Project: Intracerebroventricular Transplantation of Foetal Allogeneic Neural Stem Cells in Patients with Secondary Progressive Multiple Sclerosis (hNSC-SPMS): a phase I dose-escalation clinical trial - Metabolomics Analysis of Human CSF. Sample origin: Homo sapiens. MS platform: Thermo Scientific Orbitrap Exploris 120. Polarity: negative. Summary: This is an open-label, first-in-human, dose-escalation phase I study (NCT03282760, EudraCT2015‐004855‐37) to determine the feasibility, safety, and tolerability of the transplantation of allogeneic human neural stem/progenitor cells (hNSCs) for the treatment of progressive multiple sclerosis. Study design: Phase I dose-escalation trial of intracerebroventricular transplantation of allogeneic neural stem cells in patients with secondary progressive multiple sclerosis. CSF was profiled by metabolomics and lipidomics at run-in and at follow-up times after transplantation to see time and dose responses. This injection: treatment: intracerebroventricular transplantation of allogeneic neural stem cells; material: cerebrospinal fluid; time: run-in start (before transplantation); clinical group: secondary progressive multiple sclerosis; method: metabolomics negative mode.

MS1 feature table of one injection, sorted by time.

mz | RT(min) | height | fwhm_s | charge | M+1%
689.4465 | 0.80 | 1.7e5 | 4 | - | -
885.9612 | 0.80 | 1.5e5 | 6 | - | -
592.4485 | 0.80 | 1.3e5 | 3 | - | -
816.4445 | 0.80 | 1.3e5 | 2 | - | -
586.9743 | 0.80 | 1.3e6 | 6 | - | -
639.9564 | 0.80 | 1.2e6 | 6 | - | -
403.0001 | 0.80 | 1.0e6 | 7 | - | -
745.9203 | 0.80 | 6.1e5 | 6 | - | -
320.9971 | 0.80 | 6.0e5 | 8 | - | -
774.9414 | 0.80 | 4.9e5 | 6 | 2 | 47
587.4760 | 0.80 | 4.3e5 | 5 | - | -
688.9452 | 0.80 | 4.3e5 | 5 | - | -
950.9279 | 0.80 | 4.2e5 | 6 | - | -
594.9614 | 0.80 | 4.1e5 | 2 | - | -
696.9323 | 0.80 | 4.0e5 | 6 | - | -
667.9389 | 0.80 | 4.0e5 | 6 | - | -
700.9259 | 0.80 | 3.8e5 | 4 | - | -
712.9634 | 0.80 | 3.7e5 | 8 | - | -
765.9168 | 0.80 | 3.7e5 | 6 | - | -
648.4735 | 0.80 | 3.0e5 | 4 | - | -
754.4380 | 0.80 | 2.9e5 | 4 | - | -
794.9100 | 0.80 | 2.9e5 | 6 | - | -
652.4386 | 0.80 | 2.6e5 | 6 | - | -
697.9936 | 0.80 | 2.6e5 | 7 | - | -
722.4612 | 0.80 | 2.5e5 | 4 | - | -
729.9469 | 0.80 | 2.4e5 | 5 | - | -
676.9641 | 0.80 | 2.3e5 | 6 | - | -
750.9803 | 0.80 | 2.2e5 | 7 | - | -
717.9665 | 0.80 | 2.1e5 | 1 | - | -
607.4436 | 0.80 | 2.0e5 | 2 | 2 | 108
859.9005 | 0.80 | 2.0e5 | 3 | - | -
876.9130 | 0.80 | 1.9e5 | 2 | - | -
794.9661 | 0.80 | 1.8e5 | 2 | - | -
702.9706 | 0.80 | 1.8e5 | 3 | - | -
602.9764 | 0.80 | 1.7e5 | 3 | - | -
881.9131 | 0.80 | 1.6e5 | 1 | - | -
876.9412 | 0.80 | 1.5e5 | 1 | - | -
873.8982 | 0.80 | 1.4e5 | 2 | - | -
93.0207 | 0.80 | 1.4e5 | 12 | - | -
147.9589 | 0.80 | 1.2e5 | 45 | - | -
